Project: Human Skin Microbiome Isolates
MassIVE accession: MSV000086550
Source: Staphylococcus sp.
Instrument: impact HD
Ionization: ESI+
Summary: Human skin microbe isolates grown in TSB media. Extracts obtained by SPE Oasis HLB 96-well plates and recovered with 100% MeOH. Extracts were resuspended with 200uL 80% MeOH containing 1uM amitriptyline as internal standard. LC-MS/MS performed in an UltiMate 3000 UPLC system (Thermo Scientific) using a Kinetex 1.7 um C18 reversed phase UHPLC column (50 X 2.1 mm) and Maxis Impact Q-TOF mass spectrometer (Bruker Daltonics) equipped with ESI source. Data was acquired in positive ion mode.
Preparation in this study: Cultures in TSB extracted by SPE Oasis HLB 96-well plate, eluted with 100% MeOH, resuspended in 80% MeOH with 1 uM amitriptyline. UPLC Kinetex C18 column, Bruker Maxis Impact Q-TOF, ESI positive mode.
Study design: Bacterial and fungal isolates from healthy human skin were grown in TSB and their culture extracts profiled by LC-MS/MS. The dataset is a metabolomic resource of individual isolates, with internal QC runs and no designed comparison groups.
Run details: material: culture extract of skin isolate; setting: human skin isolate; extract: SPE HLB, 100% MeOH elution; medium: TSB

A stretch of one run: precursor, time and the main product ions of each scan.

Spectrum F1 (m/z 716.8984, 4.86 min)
{"mz": [86.066, 129.077, 176.018, 194.984, 201.104, 231.063, 247.058, 284.146, 286.126, 302.107], "int": [48.9, 48.2, 35.4, 100.0, 63.5, 83.5, 27.6, 30.5, 35.8, 29.8]}

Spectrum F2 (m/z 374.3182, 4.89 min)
{"mz": [81.037, 98.947, 112.965, 130.978, 148.988, 167.001, 223.031, 255.217, 256.221, 333.160], "int": [4.2, 4.6, 4.8, 15.7, 18.7, 12.8, 6.9, 100.0, 23.5, 4.0]}

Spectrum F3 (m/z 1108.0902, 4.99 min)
{"mz": [273.112, 358.156, 402.161, 517.195, 518.201, 630.280, 699.489, 903.582, 904.586, 1108.082], "int": [19.9, 10.5, 18.9, 25.1, 7.7, 16.9, 9.8, 13.2, 6.2, 100.0]}

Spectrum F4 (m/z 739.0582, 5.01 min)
{"mz": [86.065, 136.053, 245.116, 273.114, 274.119, 293.102, 358.152, 517.190, 644.010, 645.011], "int": [23.4, 8.7, 14.1, 35.7, 10.2, 10.4, 9.2, 12.5, 100.0, 13.3]}

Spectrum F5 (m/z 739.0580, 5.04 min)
{"mz": [86.066, 136.052, 259.078, 273.113, 293.101, 402.162, 422.152, 517.192, 644.008, 645.013], "int": [37.9, 27.5, 17.1, 52.3, 18.4, 19.5, 23.2, 27.9, 100.0, 18.2]}

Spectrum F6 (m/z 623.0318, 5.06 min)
{"mz": [331.944, 393.963, 413.971, 415.966, 455.983, 475.990, 477.985, 540.004, 558.014, 623.031], "int": [11.7, 23.2, 14.8, 14.8, 18.4, 21.3, 39.1, 100.0, 32.9, 80.1]}

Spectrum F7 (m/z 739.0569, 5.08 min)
{"mz": [86.066, 120.053, 136.053, 245.059, 245.116, 273.111, 402.157, 586.403, 644.010, 645.019], "int": [29.0, 12.5, 15.1, 9.9, 15.1, 11.0, 10.9, 9.7, 100.0, 19.9]}

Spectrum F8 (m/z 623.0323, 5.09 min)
{"mz": [331.945, 393.964, 413.970, 415.966, 455.984, 475.990, 477.985, 540.004, 558.015, 623.032], "int": [12.0, 24.5, 14.5, 13.5, 20.5, 22.7, 43.0, 100.0, 32.0, 79.7]}

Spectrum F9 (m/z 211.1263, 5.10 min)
{"mz": [70.032, 86.066, 98.031, 114.064, 127.061, 138.104, 154.051, 155.057, 183.128, 211.127], "int": [68.2, 41.7, 98.0, 34.8, 20.8, 71.9, 82.4, 17.8, 38.3, 100.0]}

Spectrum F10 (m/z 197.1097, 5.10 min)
{"mz": [70.032, 72.048, 98.031, 100.045, 124.085, 141.115, 153.044, 154.051, 169.112, 197.110], "int": [48.3, 14.6, 70.4, 14.0, 61.1, 21.4, 24.3, 100.0, 14.2, 42.8]}

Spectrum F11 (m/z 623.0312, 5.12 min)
{"mz": [331.945, 393.964, 413.970, 415.966, 455.983, 475.989, 477.985, 540.004, 558.015, 623.032], "int": [12.8, 22.9, 15.0, 13.7, 19.9, 23.1, 37.7, 100.0, 33.5, 86.6]}

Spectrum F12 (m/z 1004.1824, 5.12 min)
{"mz": [184.088, 212.085, 247.089, 327.120, 344.147, 345.149, 362.093, 509.167, 608.238, 644.265], "int": [3.4, 20.0, 8.0, 20.1, 100.0, 17.3, 4.9, 9.8, 6.9, 8.5]}

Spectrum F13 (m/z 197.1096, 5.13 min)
{"mz": [70.032, 72.047, 98.031, 100.047, 124.086, 141.114, 153.042, 154.051, 169.112, 197.109], "int": [31.6, 17.9, 44.7, 18.1, 63.1, 12.9, 21.0, 100.0, 40.7, 39.7]}

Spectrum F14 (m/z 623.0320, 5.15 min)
{"mz": [331.944, 393.963, 413.971, 415.966, 455.982, 475.990, 477.985, 540.004, 558.015, 623.032], "int": [11.8, 23.5, 13.9, 12.8, 19.1, 22.0, 39.0, 100.0, 33.3, 83.0]}

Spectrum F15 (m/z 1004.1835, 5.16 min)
{"mz": [212.085, 247.090, 327.119, 344.147, 345.149, 346.152, 362.093, 509.167, 608.235, 644.262], "int": [20.7, 10.6, 20.4, 100.0, 18.3, 4.0, 6.4, 8.4, 5.2, 7.4]}

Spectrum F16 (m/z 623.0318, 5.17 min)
{"mz": [331.944, 393.964, 413.971, 415.967, 455.982, 475.990, 477.986, 540.004, 558.015, 623.032], "int": [13.9, 23.1, 14.4, 15.2, 20.4, 21.5, 37.6, 100.0, 32.0, 78.5]}

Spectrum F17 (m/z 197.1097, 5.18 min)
{"mz": [70.031, 72.047, 98.031, 124.085, 137.047, 141.114, 153.043, 154.050, 169.113, 197.110], "int": [45.8, 9.7, 81.9, 45.0, 12.4, 24.4, 22.4, 100.0, 26.0, 43.8]}

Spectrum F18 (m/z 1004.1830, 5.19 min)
{"mz": [212.084, 247.088, 327.120, 328.123, 344.147, 345.151, 362.096, 509.172, 608.240, 644.259], "int": [18.3, 9.3, 20.9, 4.0, 100.0, 18.1, 6.4, 9.2, 6.3, 9.1]}

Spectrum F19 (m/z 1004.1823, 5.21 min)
{"mz": [120.055, 184.087, 212.084, 247.090, 327.118, 344.147, 345.147, 509.165, 608.238, 644.260], "int": [5.0, 6.1, 16.4, 7.1, 18.6, 100.0, 17.3, 6.4, 11.0, 7.8]}

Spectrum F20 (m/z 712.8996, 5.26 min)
{"mz": [86.066, 129.077, 194.984, 201.105, 229.102, 231.064, 302.105, 399.126, 417.138, 530.227], "int": [35.9, 28.6, 41.7, 51.5, 21.8, 100.0, 50.2, 20.5, 42.8, 21.1]}

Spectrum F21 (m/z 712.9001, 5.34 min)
{"mz": [86.065, 129.076, 194.983, 201.105, 231.064, 258.095, 286.126, 302.105, 417.138, 523.473], "int": [29.3, 28.1, 43.1, 46.5, 100.0, 24.9, 21.4, 37.5, 40.3, 21.9]}

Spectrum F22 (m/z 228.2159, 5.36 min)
{"mz": [88.045, 102.062, 125.044, 228.216], "int": [17.2, 9.3, 5.5, 100.0]}

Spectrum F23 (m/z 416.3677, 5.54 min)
{"mz": [138.107, 228.961, 246.975, 283.251, 284.252, 297.267, 298.270, 416.368], "int": [5.0, 6.2, 11.7, 61.0, 16.1, 100.0, 25.0, 19.4]}

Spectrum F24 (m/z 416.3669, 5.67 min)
{"mz": [88.045, 114.064, 132.077, 150.091, 251.032, 252.035, 307.099, 311.282, 312.287, 416.365], "int": [5.5, 6.5, 67.2, 9.5, 21.1, 6.6, 7.3, 100.0, 26.4, 13.3]}

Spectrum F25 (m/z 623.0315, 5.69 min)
{"mz": [331.944, 393.964, 413.970, 415.966, 455.982, 475.989, 477.985, 540.004, 558.014, 623.030], "int": [11.7, 21.9, 12.8, 15.2, 18.2, 20.3, 35.8, 100.0, 32.3, 84.1]}

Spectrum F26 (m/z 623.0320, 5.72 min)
{"mz": [331.944, 393.964, 413.970, 415.967, 455.982, 475.990, 477.985, 540.003, 558.015, 623.032], "int": [13.2, 23.7, 14.7, 14.5, 20.1, 22.9, 41.2, 100.0, 32.4, 95.6]}

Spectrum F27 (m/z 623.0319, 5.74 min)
{"mz": [331.944, 393.964, 413.971, 415.967, 455.984, 475.990, 477.986, 540.004, 558.015, 623.032], "int": [11.0, 23.7, 13.1, 15.2, 18.2, 22.5, 36.7, 100.0, 29.7, 85.5]}

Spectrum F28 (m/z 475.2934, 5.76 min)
{"mz": [174.992, 251.031, 252.036, 269.041, 307.098, 308.103, 363.164, 364.169, 419.229, 420.228], "int": [2.4, 100.0, 11.7, 4.4, 69.0, 9.2, 48.0, 13.9, 3.1, 2.2]}

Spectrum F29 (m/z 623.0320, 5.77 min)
{"mz": [331.944, 393.964, 413.971, 415.967, 455.983, 475.990, 477.985, 540.004, 558.015, 623.032], "int": [14.4, 25.1, 15.1, 15.2, 23.9, 22.7, 40.1, 100.0, 33.3, 84.0]}

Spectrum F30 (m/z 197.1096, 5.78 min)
{"mz": [70.031, 72.046, 98.031, 111.998, 124.086, 153.041, 154.050, 169.110, 195.096, 197.109], "int": [41.4, 7.9, 48.4, 8.9, 43.0, 15.7, 100.0, 13.5, 6.5, 47.6]}

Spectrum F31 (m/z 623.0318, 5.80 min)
{"mz": [331.944, 393.963, 413.971, 415.966, 455.983, 475.990, 477.986, 540.004, 558.015, 623.031], "int": [11.3, 22.8, 14.0, 12.9, 20.2, 22.7, 36.1, 100.0, 31.7, 86.5]}

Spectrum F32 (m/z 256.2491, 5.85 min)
{"mz": [88.045, 102.063, 116.081, 130.096, 144.115, 148.988, 158.131, 172.147, 186.164, 256.249], "int": [7.2, 10.8, 4.0, 2.6, 4.8, 1.6, 1.7, 1.9, 2.1, 100.0]}

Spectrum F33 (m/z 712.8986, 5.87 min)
{"mz": [194.984, 201.103, 231.064, 284.146, 302.105, 417.138, 523.467, 524.474, 537.484, 538.486], "int": [100.0, 12.3, 33.1, 10.8, 12.5, 19.6, 34.5, 10.3, 23.7, 22.4]}

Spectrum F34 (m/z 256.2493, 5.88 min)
{"mz": [81.037, 88.044, 102.062, 116.080, 125.069, 130.098, 256.248], "int": [3.0, 14.5, 15.5, 3.2, 3.1, 2.9, 100.0]}

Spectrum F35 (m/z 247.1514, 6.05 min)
{"mz": [70.032, 83.029, 98.030, 103.025, 107.032, 120.055, 124.062, 148.064, 154.050, 172.090], "int": [8.2, 5.5, 9.6, 10.3, 7.6, 30.7, 100.0, 24.1, 20.8, 13.1]}

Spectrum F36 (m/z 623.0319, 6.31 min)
{"mz": [331.945, 393.963, 413.971, 415.966, 455.983, 475.989, 477.985, 540.004, 558.015, 623.032], "int": [12.1, 21.5, 13.5, 13.9, 20.0, 21.4, 39.8, 100.0, 32.5, 83.9]}

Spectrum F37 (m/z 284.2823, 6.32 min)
{"mz": [88.045, 91.024, 97.034, 102.062, 109.072, 114.067, 116.080, 186.165, 214.198, 284.282], "int": [6.8, 1.6, 1.5, 11.1, 1.7, 1.7, 2.6, 1.7, 1.9, 100.0]}

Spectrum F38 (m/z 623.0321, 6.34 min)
{"mz": [331.943, 393.964, 413.970, 415.967, 455.983, 475.989, 477.986, 540.004, 558.016, 623.031], "int": [13.3, 23.4, 15.0, 13.8, 20.5, 23.2, 39.0, 100.0, 35.0, 93.9]}

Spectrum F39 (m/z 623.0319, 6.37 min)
{"mz": [331.944, 393.964, 413.972, 415.966, 455.983, 475.989, 477.986, 540.004, 558.015, 623.031], "int": [12.6, 22.0, 14.4, 13.2, 19.6, 20.4, 38.4, 100.0, 32.4, 94.7]}

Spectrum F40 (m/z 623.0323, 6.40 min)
{"mz": [331.943, 393.965, 413.970, 415.967, 455.982, 475.991, 477.985, 540.004, 558.015, 623.031], "int": [12.1, 21.0, 15.4, 13.9, 20.0, 22.3, 38.6, 100.0, 32.4, 84.8]}

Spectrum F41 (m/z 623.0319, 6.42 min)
{"mz": [331.943, 393.964, 413.970, 415.966, 455.982, 475.990, 477.985, 540.004, 558.015, 623.032], "int": [11.2, 23.4, 14.1, 13.7, 20.4, 23.8, 38.3, 100.0, 32.5, 86.0]}

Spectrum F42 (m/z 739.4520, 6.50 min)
{"mz": [194.984, 198.956, 216.965, 287.185, 437.191, 475.246, 497.213, 644.005, 739.451], "int": [14.0, 69.2, 14.1, 15.9, 5.3, 6.7, 7.1, 11.4, 100.0]}

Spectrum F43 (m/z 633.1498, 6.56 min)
{"mz": [223.047, 224.049, 225.028, 284.996, 299.054, 301.048, 356.058, 357.058, 358.059, 633.150], "int": [13.7, 8.6, 9.9, 8.7, 9.3, 16.0, 9.7, 21.9, 8.3, 100.0]}

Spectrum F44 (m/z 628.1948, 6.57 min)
{"mz": [223.046, 225.026, 284.996, 299.050, 300.050, 355.061, 356.062, 357.058, 359.021, 371.093], "int": [50.7, 32.0, 42.4, 60.5, 17.3, 100.0, 43.4, 23.4, 22.3, 16.7]}

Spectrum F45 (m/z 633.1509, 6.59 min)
{"mz": [223.047, 225.043, 284.996, 286.994, 299.049, 300.052, 301.049, 356.062, 357.057, 633.151], "int": [12.0, 14.0, 10.5, 11.9, 14.1, 9.6, 13.2, 12.3, 27.9, 100.0]}

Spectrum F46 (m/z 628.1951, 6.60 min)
{"mz": [223.047, 225.026, 284.997, 299.051, 355.061, 356.060, 357.057, 359.020, 360.020, 371.095], "int": [48.9, 36.4, 48.6, 62.4, 100.0, 41.4, 19.0, 36.0, 17.2, 16.9]}

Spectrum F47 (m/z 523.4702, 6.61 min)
{"mz": [71.053, 81.039, 83.054, 95.055, 109.073, 123.090, 137.110, 151.126, 207.192, 523.469], "int": [9.8, 13.2, 14.9, 33.1, 31.7, 13.1, 13.3, 10.9, 10.4, 100.0]}

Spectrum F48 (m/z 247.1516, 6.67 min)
{"mz": [70.033, 103.025, 107.031, 108.034, 120.055, 124.061, 148.063, 154.052, 165.092, 172.092], "int": [3.7, 3.9, 9.3, 3.9, 13.6, 100.0, 26.9, 10.3, 11.3, 3.8]}

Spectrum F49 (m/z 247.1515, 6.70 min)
{"mz": [65.999, 98.030, 107.033, 120.054, 124.061, 125.063, 148.063, 149.065, 154.049, 165.091], "int": [2.5, 5.9, 4.6, 10.4, 100.0, 5.2, 28.4, 4.1, 10.7, 11.4]}

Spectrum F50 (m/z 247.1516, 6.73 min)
{"mz": [98.031, 107.031, 120.054, 124.061, 125.062, 148.064, 154.051, 165.091, 172.089, 189.094], "int": [3.7, 11.1, 18.5, 100.0, 9.4, 26.5, 6.1, 8.7, 2.6, 2.8]}

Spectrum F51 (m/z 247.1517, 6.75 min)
{"mz": [98.031, 107.033, 120.054, 124.061, 125.064, 148.063, 149.067, 154.051, 165.091, 189.094], "int": [5.9, 8.8, 16.4, 100.0, 6.9, 30.3, 5.3, 15.5, 13.0, 3.8]}

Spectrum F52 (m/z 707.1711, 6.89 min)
{"mz": [194.984, 223.045, 299.052, 355.061, 356.060, 357.059, 361.017, 537.485, 538.490, 707.170], "int": [16.4, 15.1, 11.6, 19.7, 15.8, 27.4, 18.4, 48.6, 12.3, 100.0]}

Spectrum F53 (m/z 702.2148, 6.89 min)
{"mz": [194.983, 223.046, 225.025, 284.997, 299.049, 355.060, 356.060, 357.059, 359.019, 429.083], "int": [17.3, 32.6, 16.0, 37.8, 39.4, 100.0, 35.6, 22.5, 46.3, 18.2]}

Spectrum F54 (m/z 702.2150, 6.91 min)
{"mz": [194.983, 223.046, 225.025, 284.997, 299.049, 355.061, 356.062, 357.057, 359.019, 371.093], "int": [16.2, 46.8, 21.9, 36.4, 54.6, 100.0, 37.1, 18.8, 50.5, 17.6]}

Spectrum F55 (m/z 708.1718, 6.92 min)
{"mz": [225.042, 355.064, 356.061, 357.058, 358.061, 361.016, 523.468, 537.485, 538.488, 708.169], "int": [7.0, 7.2, 11.5, 16.1, 10.2, 8.5, 19.3, 51.6, 17.2, 100.0]}

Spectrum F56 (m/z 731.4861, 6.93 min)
{"mz": [111.089, 176.973, 194.983, 195.987, 196.987, 537.486, 538.487, 539.491, 559.463, 731.483], "int": [2.3, 2.9, 100.0, 9.5, 2.3, 13.6, 9.0, 2.5, 5.2, 11.0]}

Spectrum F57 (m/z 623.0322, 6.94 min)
{"mz": [331.943, 393.964, 413.971, 415.967, 455.983, 475.990, 477.985, 540.004, 558.016, 623.031], "int": [10.8, 20.9, 15.1, 15.2, 20.9, 20.4, 38.8, 100.0, 31.6, 84.9]}

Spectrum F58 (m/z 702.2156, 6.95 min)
{"mz": [194.984, 223.047, 225.027, 284.997, 299.050, 355.061, 356.062, 357.058, 359.022, 429.085], "int": [24.4, 45.9, 28.5, 36.4, 59.2, 100.0, 37.2, 24.7, 50.0, 23.7]}

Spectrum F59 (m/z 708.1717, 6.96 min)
{"mz": [95.055, 299.246, 313.262, 356.060, 357.056, 523.467, 524.470, 537.485, 538.488, 708.172], "int": [7.8, 7.7, 7.1, 10.0, 12.9, 33.4, 7.4, 100.0, 37.5, 61.6]}

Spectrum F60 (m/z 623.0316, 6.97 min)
{"mz": [331.945, 393.964, 413.972, 415.967, 455.983, 475.990, 477.985, 540.004, 558.015, 623.032], "int": [12.7, 20.5, 14.3, 13.8, 20.5, 22.6, 39.7, 100.0, 34.1, 88.9]}

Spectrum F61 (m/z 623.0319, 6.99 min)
{"mz": [331.944, 393.963, 413.971, 415.966, 455.982, 475.989, 477.985, 540.003, 558.015, 623.031], "int": [12.2, 24.6, 14.5, 15.1, 19.0, 21.5, 39.8, 100.0, 31.0, 92.4]}

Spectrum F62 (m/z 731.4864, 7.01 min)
{"mz": [176.971, 194.984, 196.993, 537.485, 538.486, 559.466, 560.468, 731.488], "int": [2.4, 100.0, 3.0, 19.2, 6.9, 5.6, 2.4, 16.4]}

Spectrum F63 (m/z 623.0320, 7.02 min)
{"mz": [331.943, 393.963, 413.971, 415.966, 455.983, 475.990, 477.986, 540.003, 558.015, 623.031], "int": [13.0, 26.1, 15.4, 15.1, 21.8, 25.1, 35.6, 100.0, 32.8, 84.9]}

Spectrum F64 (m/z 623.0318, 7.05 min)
{"mz": [331.945, 393.964, 413.971, 415.967, 455.982, 475.990, 477.986, 540.004, 558.015, 623.031], "int": [12.7, 23.9, 15.8, 14.4, 21.2, 23.2, 37.6, 100.0, 32.4, 88.4]}

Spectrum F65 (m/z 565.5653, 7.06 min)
{"mz": [281.281, 282.267, 283.271, 299.294, 300.299, 309.315, 310.299, 311.302, 312.314, 327.325], "int": [17.3, 100.0, 27.0, 23.5, 4.8, 14.4, 96.5, 26.6, 6.3, 15.5]}

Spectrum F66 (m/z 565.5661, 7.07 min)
{"mz": [281.282, 282.266, 283.270, 284.277, 299.293, 300.297, 309.317, 310.299, 311.303, 327.325], "int": [21.4, 100.0, 25.7, 7.6, 16.8, 5.8, 12.7, 89.9, 19.7, 20.6]}

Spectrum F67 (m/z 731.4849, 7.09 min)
{"mz": [176.969, 194.984, 195.989, 537.484, 538.489, 539.489, 559.470, 686.432, 731.487], "int": [2.5, 100.0, 6.7, 22.0, 6.8, 4.6, 5.3, 2.1, 11.4]}

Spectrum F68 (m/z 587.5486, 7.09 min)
{"mz": [187.088, 393.966, 437.184, 455.985, 475.988, 558.017, 559.020, 585.430, 586.047, 587.548], "int": [2.2, 2.8, 3.2, 2.6, 2.3, 24.4, 2.7, 10.9, 5.4, 100.0]}

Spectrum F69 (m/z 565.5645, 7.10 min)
{"mz": [281.282, 282.266, 283.269, 299.295, 300.295, 309.316, 310.299, 311.302, 327.327, 565.562], "int": [17.8, 100.0, 21.7, 15.9, 4.8, 14.7, 99.9, 24.1, 18.3, 4.6]}

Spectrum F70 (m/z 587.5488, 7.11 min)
{"mz": [475.989, 558.015, 585.431, 586.044, 587.547], "int": [3.1, 15.0, 5.1, 1.7, 100.0]}

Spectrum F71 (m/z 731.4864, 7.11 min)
{"mz": [95.055, 176.972, 194.984, 195.988, 537.485, 538.489, 559.470, 560.464, 577.475, 731.484], "int": [2.3, 4.5, 100.0, 4.2, 17.6, 12.0, 3.9, 4.2, 2.3, 10.9]}

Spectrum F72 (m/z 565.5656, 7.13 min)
{"mz": [281.283, 282.267, 283.270, 299.295, 300.298, 309.317, 310.299, 311.304, 327.326, 328.333], "int": [17.5, 100.0, 28.0, 20.2, 5.8, 17.9, 97.8, 30.7, 18.1, 3.6]}

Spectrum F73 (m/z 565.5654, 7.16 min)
{"mz": [281.282, 282.267, 283.269, 299.294, 300.294, 309.314, 310.299, 311.302, 327.326, 565.562], "int": [19.4, 100.0, 19.0, 20.0, 4.2, 18.0, 96.0, 22.9, 16.7, 4.7]}

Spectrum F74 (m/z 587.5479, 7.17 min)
{"mz": [437.193, 455.984, 475.987, 558.014, 585.440, 586.044, 587.548], "int": [1.2, 2.3, 4.0, 11.7, 1.4, 3.0, 100.0]}

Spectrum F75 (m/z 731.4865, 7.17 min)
{"mz": [176.972, 194.983, 195.986, 475.236, 537.485, 538.489, 539.486, 559.472, 687.441, 731.484], "int": [3.2, 100.0, 4.3, 3.0, 15.2, 11.9, 2.2, 5.0, 4.7, 13.4]}

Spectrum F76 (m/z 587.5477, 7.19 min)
{"mz": [289.931, 393.955, 419.119, 475.176, 475.986, 531.242, 558.017, 559.019, 586.044, 587.547], "int": [1.2, 1.3, 1.7, 1.9, 2.1, 1.4, 12.5, 2.0, 2.0, 100.0]}

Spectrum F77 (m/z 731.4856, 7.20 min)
{"mz": [137.106, 194.984, 195.987, 537.483, 538.487, 539.495, 559.470, 687.444, 731.484], "int": [2.9, 100.0, 6.7, 17.6, 11.1, 2.2, 2.4, 2.2, 12.2]}

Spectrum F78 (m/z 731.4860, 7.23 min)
{"mz": [95.057, 194.985, 195.987, 196.990, 537.486, 538.491, 559.464, 687.440, 731.483], "int": [4.4, 100.0, 7.6, 2.5, 16.6, 7.8, 6.5, 6.2, 14.7]}

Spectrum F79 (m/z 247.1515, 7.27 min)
{"mz": [83.028, 107.032, 120.053, 124.061, 125.065, 145.036, 148.063, 154.050, 165.092, 189.091], "int": [3.2, 8.1, 10.3, 100.0, 5.2, 2.1, 29.2, 9.1, 6.6, 2.3]}

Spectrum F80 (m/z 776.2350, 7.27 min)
{"mz": [223.047, 284.999, 299.050, 300.049, 355.061, 356.061, 357.059, 359.020, 371.093, 429.084], "int": [31.3, 23.8, 41.1, 14.9, 100.0, 29.2, 20.1, 40.3, 27.4, 17.7]}

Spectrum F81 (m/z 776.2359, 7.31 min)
{"mz": [223.048, 284.997, 299.049, 355.061, 356.061, 357.059, 359.019, 360.019, 371.093, 429.082], "int": [32.6, 28.2, 54.1, 100.0, 37.6, 24.5, 49.6, 19.1, 22.2, 21.4]}

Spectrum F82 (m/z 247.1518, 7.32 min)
{"mz": [83.030, 103.024, 107.032, 120.055, 124.061, 125.063, 148.064, 149.066, 154.053, 165.091], "int": [3.3, 5.9, 9.9, 11.2, 100.0, 7.5, 28.1, 3.5, 3.1, 5.8]}

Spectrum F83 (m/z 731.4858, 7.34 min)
{"mz": [176.972, 190.882, 194.984, 195.988, 537.488, 538.487, 539.496, 559.465, 687.450, 731.486], "int": [2.9, 2.3, 100.0, 3.3, 16.6, 8.8, 4.3, 4.8, 3.9, 15.6]}

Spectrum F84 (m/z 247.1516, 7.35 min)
{"mz": [83.026, 98.029, 107.032, 120.054, 124.060, 125.063, 148.063, 149.065, 154.051, 165.090], "int": [4.2, 4.0, 7.5, 13.6, 100.0, 5.2, 38.8, 2.9, 8.8, 8.3]}

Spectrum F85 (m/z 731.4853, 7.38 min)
{"mz": [109.076, 176.973, 194.984, 195.986, 537.488, 538.493, 539.503, 559.465, 560.474, 731.487], "int": [3.4, 4.0, 100.0, 3.1, 16.2, 7.9, 3.2, 4.9, 4.1, 12.0]}

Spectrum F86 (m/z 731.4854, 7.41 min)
{"mz": [176.972, 190.883, 194.984, 195.989, 537.484, 538.491, 559.474, 686.434, 687.443, 731.489], "int": [4.0, 3.0, 100.0, 2.7, 22.4, 5.5, 3.3, 2.4, 3.4, 10.2]}

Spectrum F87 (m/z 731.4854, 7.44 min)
{"mz": [176.974, 194.984, 195.989, 537.486, 538.491, 539.500, 559.477, 687.449, 731.489], "int": [2.8, 100.0, 3.6, 13.2, 7.6, 2.1, 2.8, 3.0, 10.7]}

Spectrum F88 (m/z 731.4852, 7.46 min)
{"mz": [111.087, 194.984, 195.985, 475.257, 537.485, 538.489, 539.492, 559.467, 560.474, 731.490], "int": [2.1, 100.0, 3.2, 2.3, 15.6, 7.6, 2.3, 4.3, 2.9, 10.6]}

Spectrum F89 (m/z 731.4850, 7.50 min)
{"mz": [190.882, 194.984, 195.986, 537.486, 538.486, 559.470, 577.479, 731.488], "int": [2.8, 100.0, 2.9, 14.1, 6.8, 3.7, 2.0, 12.3]}

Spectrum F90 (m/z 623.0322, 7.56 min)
{"mz": [331.944, 393.964, 413.971, 415.965, 455.983, 475.990, 477.986, 540.004, 558.015, 623.031], "int": [12.3, 21.7, 15.1, 13.4, 16.8, 20.6, 37.3, 100.0, 32.2, 85.8]}

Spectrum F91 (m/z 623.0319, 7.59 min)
{"mz": [331.944, 393.964, 413.971, 415.966, 455.983, 475.990, 477.986, 540.004, 558.014, 623.032], "int": [12.8, 23.5, 15.4, 11.3, 20.3, 19.6, 38.6, 100.0, 30.9, 83.4]}

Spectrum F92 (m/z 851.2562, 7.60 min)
{"mz": [223.047, 281.038, 284.995, 299.051, 355.061, 356.061, 357.058, 359.020, 371.093, 429.083], "int": [21.5, 11.2, 14.0, 37.5, 100.0, 29.2, 19.3, 26.9, 25.9, 22.4]}

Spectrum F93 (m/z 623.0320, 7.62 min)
{"mz": [331.944, 393.964, 413.971, 415.966, 455.983, 475.989, 477.985, 540.004, 558.016, 623.032], "int": [12.2, 24.7, 17.0, 13.1, 17.1, 25.3, 43.1, 100.0, 36.2, 88.6]}

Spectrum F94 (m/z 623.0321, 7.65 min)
{"mz": [331.944, 393.963, 413.972, 415.967, 455.982, 475.989, 477.985, 540.004, 558.016, 623.031], "int": [11.1, 22.3, 13.8, 14.0, 20.3, 19.5, 38.8, 100.0, 31.9, 89.1]}

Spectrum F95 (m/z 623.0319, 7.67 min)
{"mz": [331.944, 393.964, 413.970, 415.966, 455.982, 475.989, 477.985, 540.004, 558.014, 623.032], "int": [13.8, 25.6, 15.9, 12.5, 20.3, 24.6, 37.4, 100.0, 33.0, 90.7]}

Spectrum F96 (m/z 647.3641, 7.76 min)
{"mz": [291.102, 347.166, 441.287, 647.364], "int": [1.5, 2.8, 2.1, 100.0]}

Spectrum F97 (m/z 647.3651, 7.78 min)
{"mz": [347.169, 403.232, 441.290, 645.331, 647.363], "int": [5.9, 3.1, 4.0, 3.1, 100.0]}

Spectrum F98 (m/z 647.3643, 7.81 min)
{"mz": [291.103, 347.164, 441.282, 482.144, 591.404, 608.420, 645.546, 647.366], "int": [3.0, 4.0, 6.2, 1.9, 1.9, 3.8, 2.0, 100.0]}

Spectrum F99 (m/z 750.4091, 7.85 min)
{"mz": [124.060, 196.979, 198.954, 693.363, 709.384, 710.386, 711.384, 712.384, 713.387], "int": [4.6, 2.8, 13.5, 4.7, 100.0, 62.5, 65.2, 30.2, 4.1]}

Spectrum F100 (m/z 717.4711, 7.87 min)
{"mz": [194.984, 195.987, 196.988, 523.473, 524.473, 545.449, 717.473], "int": [100.0, 3.0, 2.2, 18.8, 7.6, 2.7, 12.9]}

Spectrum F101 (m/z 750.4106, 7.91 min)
{"mz": [198.954, 693.344, 709.381, 710.387, 711.381, 712.384, 713.387, 750.400], "int": [8.7, 2.6, 100.0, 42.1, 54.4, 19.7, 4.5, 2.7]}

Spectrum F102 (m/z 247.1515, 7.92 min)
{"mz": [70.033, 83.030, 107.032, 120.054, 124.061, 125.065, 148.063, 149.065, 154.053, 165.091], "int": [2.3, 4.2, 12.2, 6.1, 100.0, 2.8, 27.2, 2.0, 4.5, 7.9]}

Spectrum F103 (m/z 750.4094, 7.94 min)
{"mz": [123.016, 198.955, 216.966, 693.361, 695.361, 709.381, 710.384, 711.382, 712.385, 713.384], "int": [2.2, 6.7, 2.9, 2.2, 2.8, 100.0, 42.9, 68.2, 28.4, 4.1]}

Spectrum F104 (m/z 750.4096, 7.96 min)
{"mz": [198.954, 283.250, 693.356, 709.382, 710.385, 711.382, 712.383, 713.392, 750.411], "int": [6.4, 2.2, 2.7, 100.0, 48.9, 57.1, 20.1, 4.3, 2.7]}

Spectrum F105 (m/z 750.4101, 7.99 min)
{"mz": [198.955, 312.284, 693.348, 709.383, 710.385, 711.385, 712.386, 713.375], "int": [11.0, 2.2, 6.1, 100.0, 59.5, 65.4, 27.1, 3.3]}

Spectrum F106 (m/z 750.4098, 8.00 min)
{"mz": [198.955, 693.358, 709.382, 710.387, 711.382, 712.387], "int": [8.2, 6.1, 100.0, 52.0, 52.1, 22.3]}

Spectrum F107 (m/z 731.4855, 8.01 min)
{"mz": [81.038, 109.075, 194.983, 195.986, 537.488, 538.488, 539.488, 559.469, 687.433, 731.475], "int": [4.8, 3.5, 100.0, 6.3, 17.9, 8.1, 5.0, 6.1, 4.6, 12.6]}

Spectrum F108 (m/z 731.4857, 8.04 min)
{"mz": [176.968, 194.984, 195.983, 497.273, 537.489, 538.492, 559.473, 687.449, 731.487], "int": [3.4, 100.0, 4.6, 3.7, 17.3, 12.6, 2.9, 5.6, 16.7]}

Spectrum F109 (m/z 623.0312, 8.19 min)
{"mz": [331.944, 393.964, 413.969, 415.967, 455.984, 475.991, 477.985, 540.003, 558.015, 623.033], "int": [12.8, 28.9, 13.5, 11.5, 21.8, 21.7, 36.3, 100.0, 32.4, 82.5]}

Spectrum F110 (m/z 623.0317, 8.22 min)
{"mz": [331.944, 393.965, 413.969, 415.966, 455.982, 475.989, 477.985, 540.004, 558.016, 623.032], "int": [12.3, 21.9, 14.0, 13.1, 16.5, 20.8, 42.2, 100.0, 33.4, 77.3]}

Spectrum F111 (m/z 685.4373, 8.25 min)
{"mz": [683.433, 685.438], "int": [0.9, 100.0]}

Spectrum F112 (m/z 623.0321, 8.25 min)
{"mz": [331.946, 393.965, 413.969, 415.968, 455.980, 475.989, 477.984, 540.004, 558.014, 623.031], "int": [12.7, 23.9, 14.8, 12.7, 17.0, 21.1, 40.9, 100.0, 35.4, 94.3]}

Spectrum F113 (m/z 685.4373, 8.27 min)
{"mz": [685.437], "int": [100.0]}

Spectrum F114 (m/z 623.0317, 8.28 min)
{"mz": [331.943, 393.963, 413.971, 415.968, 455.982, 475.991, 477.986, 540.004, 558.014, 623.031], "int": [13.2, 19.5, 14.7, 11.7, 20.0, 19.3, 37.6, 100.0, 33.3, 86.0]}

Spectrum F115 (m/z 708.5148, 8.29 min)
{"mz": [439.198, 495.264, 496.267, 551.327, 552.330, 553.334, 607.390, 608.393, 663.454, 664.458], "int": [18.5, 100.0, 35.8, 82.9, 43.0, 8.7, 92.0, 40.7, 51.6, 29.8]}

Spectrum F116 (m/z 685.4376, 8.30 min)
{"mz": [685.437], "int": [100.0]}

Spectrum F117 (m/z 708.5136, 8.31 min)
{"mz": [439.198, 495.263, 496.267, 551.327, 552.332, 553.336, 607.389, 608.393, 663.455, 664.455], "int": [14.1, 90.0, 26.9, 100.0, 35.3, 8.4, 92.6, 45.8, 59.7, 29.9]}

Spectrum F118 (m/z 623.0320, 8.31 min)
{"mz": [331.947, 393.964, 413.970, 415.965, 455.985, 475.990, 477.985, 540.004, 558.017, 623.032], "int": [13.4, 22.8, 14.0, 14.3, 21.7, 26.0, 41.9, 100.0, 34.2, 91.1]}
